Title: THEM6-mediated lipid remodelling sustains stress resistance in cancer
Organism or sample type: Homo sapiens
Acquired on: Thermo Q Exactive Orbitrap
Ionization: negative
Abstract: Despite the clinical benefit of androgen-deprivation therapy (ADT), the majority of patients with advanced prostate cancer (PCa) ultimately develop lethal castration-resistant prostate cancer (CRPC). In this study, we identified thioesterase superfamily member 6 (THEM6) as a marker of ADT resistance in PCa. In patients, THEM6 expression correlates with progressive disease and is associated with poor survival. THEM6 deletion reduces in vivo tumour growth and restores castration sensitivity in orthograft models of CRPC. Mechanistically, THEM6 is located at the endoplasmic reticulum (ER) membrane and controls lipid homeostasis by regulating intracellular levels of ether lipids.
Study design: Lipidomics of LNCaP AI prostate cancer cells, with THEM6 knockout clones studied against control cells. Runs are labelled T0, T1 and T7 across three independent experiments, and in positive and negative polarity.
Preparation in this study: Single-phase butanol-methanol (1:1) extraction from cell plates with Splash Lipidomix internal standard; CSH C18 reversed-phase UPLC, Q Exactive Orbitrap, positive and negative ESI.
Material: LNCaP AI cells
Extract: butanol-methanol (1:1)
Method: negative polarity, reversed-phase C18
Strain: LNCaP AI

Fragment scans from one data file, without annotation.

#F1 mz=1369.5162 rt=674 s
```
96.9690 = 17
216.9276 = 24
318.8756 = 29
319.9088 = 22
345.3305 = 18
402.8150 = 34
420.8254 = 100
438.8381 = 70
456.8446 = 23
539.6849 = 22
591.3892 = 20
889.5911 = 24
1210.6335 = 24
```

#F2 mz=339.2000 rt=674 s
```
78.9585 = 3
79.2918 = 2
339.2001 = 100
```

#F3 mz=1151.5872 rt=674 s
```
122.1299 = 25
216.9298 = 30
300.8668 = 94
318.8769 = 100
437.4617 = 22
464.3153 = 19
540.6675 = 22
578.7062 = 23
1100.3098 = 23
```

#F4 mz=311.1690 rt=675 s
```
151.9047 = 1
183.0118 = 2
311.1689 = 100
```

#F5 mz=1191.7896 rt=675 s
```
96.9695 = 10
152.9963 = 100
281.2482 = 60
378.6646 = 10
435.2524 = 22
699.4988 = 18
1174.7507 = 12
1191.8003 = 34
```

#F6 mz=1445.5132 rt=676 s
```
194.9472 = 15
300.8661 = 35
318.8772 = 100
336.8864 = 67
359.1674 = 15
390.9586 = 17
502.7440 = 15
1117.2343 = 18
```

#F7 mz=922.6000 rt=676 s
```
75.0990 = 6
87.0338 = 6
178.8633 = 8
305.2492 = 100
324.3545 = 7
339.3276 = 31
636.7840 = 9
668.3289 = 7
824.6221 = 13
```

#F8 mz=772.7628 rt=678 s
```
78.9588 = 21
81.9890 = 10
89.0897 = 11
96.9699 = 58
102.0143 = 11
112.0660 = 12
176.9357 = 14
198.9173 = 12
207.0221 = 11
216.9284 = 12
354.9186 = 12
424.7970 = 48
442.8097 = 100
460.8176 = 89
478.8256 = 79
522.7712 = 16
557.8746 = 12
576.8063 = 14
619.6337 = 11
669.7567 = 11
700.2137 = 12
```

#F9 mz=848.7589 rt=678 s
```
96.9694 = 29
124.8746 = 13
137.9631 = 16
194.9471 = 72
288.8613 = 16
304.2458 = 15
420.8273 = 17
438.8364 = 23
456.8454 = 100
527.0555 = 18
```

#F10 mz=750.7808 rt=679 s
```
96.9698 = 43
176.9360 = 25
194.9466 = 36
216.9287 = 11
318.8768 = 11
402.8119 = 7
420.8262 = 36
438.8354 = 43
456.8461 = 100
744.3217 = 7
```

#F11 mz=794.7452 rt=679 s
```
96.9696 = 38
115.9350 = 24
163.1572 = 26
176.9366 = 27
194.9474 = 32
216.9288 = 23
224.8658 = 26
464.7919 = 32
526.7429 = 100
544.7562 = 92
562.7662 = 41
580.7645 = 36
```

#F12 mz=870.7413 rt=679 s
```
88.0476 = 20
96.9696 = 50
110.8687 = 19
118.1256 = 19
176.9362 = 38
194.9469 = 30
359.1151 = 22
442.8074 = 51
460.8173 = 43
478.8293 = 47
527.4745 = 25
576.8033 = 100
824.5500 = 24
834.5301 = 26
```

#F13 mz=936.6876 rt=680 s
```
96.9695 = 100
472.0299 = 74
562.9500 = 82
668.6858 = 89
```

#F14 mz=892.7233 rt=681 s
```
67.0615 = 35
93.0757 = 38
96.9693 = 68
176.9370 = 40
194.9469 = 45
333.9485 = 44
526.7410 = 51
544.7526 = 87
598.7888 = 100
```

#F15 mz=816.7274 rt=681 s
```
65.0163 = 56
84.0271 = 58
92.9931 = 64
96.9695 = 83
159.9258 = 58
210.8269 = 67
245.8170 = 64
247.8484 = 63
400.7440 = 65
584.7436 = 100
```

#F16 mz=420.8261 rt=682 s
```
72.0304 = 21
80.9651 = 100
124.8987 = 22
207.9833 = 22
368.7281 = 23
```

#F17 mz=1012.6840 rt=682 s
```
78.9589 = 66
96.9693 = 70
244.9228 = 67
620.7673 = 79
674.2672 = 68
718.7434 = 100
755.2060 = 76
882.4595 = 76
985.0726 = 77
```

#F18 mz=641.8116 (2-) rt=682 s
```
95.2318 = 8
96.9696 = 74
127.6554 = 9
131.3962 = 8
176.9362 = 37
190.8680 = 9
194.9459 = 100
216.9286 = 32
336.8868 = 11
396.7722 = 9
456.8470 = 11
482.7984 = 9
526.7449 = 10
535.4033 = 9
544.7580 = 40
562.7648 = 19
580.7718 = 24
598.7872 = 51
688.7653 = 9
696.7596 = 46
787.0706 = 9
977.1428 = 9
```

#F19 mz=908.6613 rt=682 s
```
78.9587 = 31
96.9696 = 100
```

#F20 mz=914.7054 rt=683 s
```
72.4236 = 67
81.7278 = 69
91.3262 = 78
96.9698 = 73
320.8210 = 77
566.7370 = 100
```

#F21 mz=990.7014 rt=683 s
```
93.9049 = 21
173.7937 = 25
184.9671 = 30
303.3701 = 23
369.8345 = 28
440.6839 = 26
518.4041 = 26
541.3514 = 30
544.7549 = 57
544.9641 = 27
546.2986 = 29
598.7876 = 100
762.3437 = 27
```

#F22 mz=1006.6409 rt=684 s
```
78.9588 = 25
96.9697 = 100
176.9358 = 32
194.9467 = 27
358.2319 = 3
575.7076 = 4
662.6748 = 4
```

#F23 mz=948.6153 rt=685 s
```
96.9695 = 5
198.9357 = 5
245.3022 = 5
303.2014 = 6
303.2333 = 100
367.3593 = 56
460.1768 = 5
616.4130 = 5
782.4924 = 6
850.6357 = 26
```

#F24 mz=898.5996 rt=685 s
```
104.9664 = 6
207.2519 = 6
281.2489 = 100
339.3264 = 30
360.1053 = 7
800.6190 = 34
```

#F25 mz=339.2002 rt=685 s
```
129.9171 = 2
180.9075 = 3
200.9217 = 4
228.8530 = 2
339.2001 = 100
```

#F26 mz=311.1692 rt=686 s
```
183.0127 = 3
299.0233 = 1
311.1693 = 100
```

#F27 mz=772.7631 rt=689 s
```
78.9588 = 10
96.9697 = 40
109.9896 = 8
146.9180 = 10
159.9817 = 9
194.9469 = 18
255.7371 = 9
257.3210 = 10
318.8759 = 13
420.8267 = 14
424.7968 = 38
442.8069 = 100
460.8177 = 48
461.5471 = 9
478.8282 = 47
522.7731 = 11
558.7991 = 15
576.8077 = 19
623.9872 = 10
```

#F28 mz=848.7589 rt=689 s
```
61.9854 = 12
70.0325 = 12
96.9695 = 32
176.9363 = 29
194.9472 = 70
420.8284 = 17
438.8351 = 26
456.8430 = 100
```

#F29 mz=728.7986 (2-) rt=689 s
```
146.0169 = 7
176.9359 = 10
194.9466 = 31
216.9281 = 11
228.2365 = 7
318.8769 = 32
336.8872 = 100
434.8666 = 29
576.8085 = 18
643.8905 = 8
674.7830 = 14
821.6583 = 8
1235.0254 = 10
```

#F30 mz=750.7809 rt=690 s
```
96.9697 = 42
176.9363 = 11
194.9465 = 41
198.9181 = 14
216.9287 = 14
314.0917 = 8
318.8762 = 12
372.0278 = 7
402.8156 = 7
408.4776 = 7
420.8263 = 64
438.8368 = 50
456.8477 = 100
696.4443 = 7
```
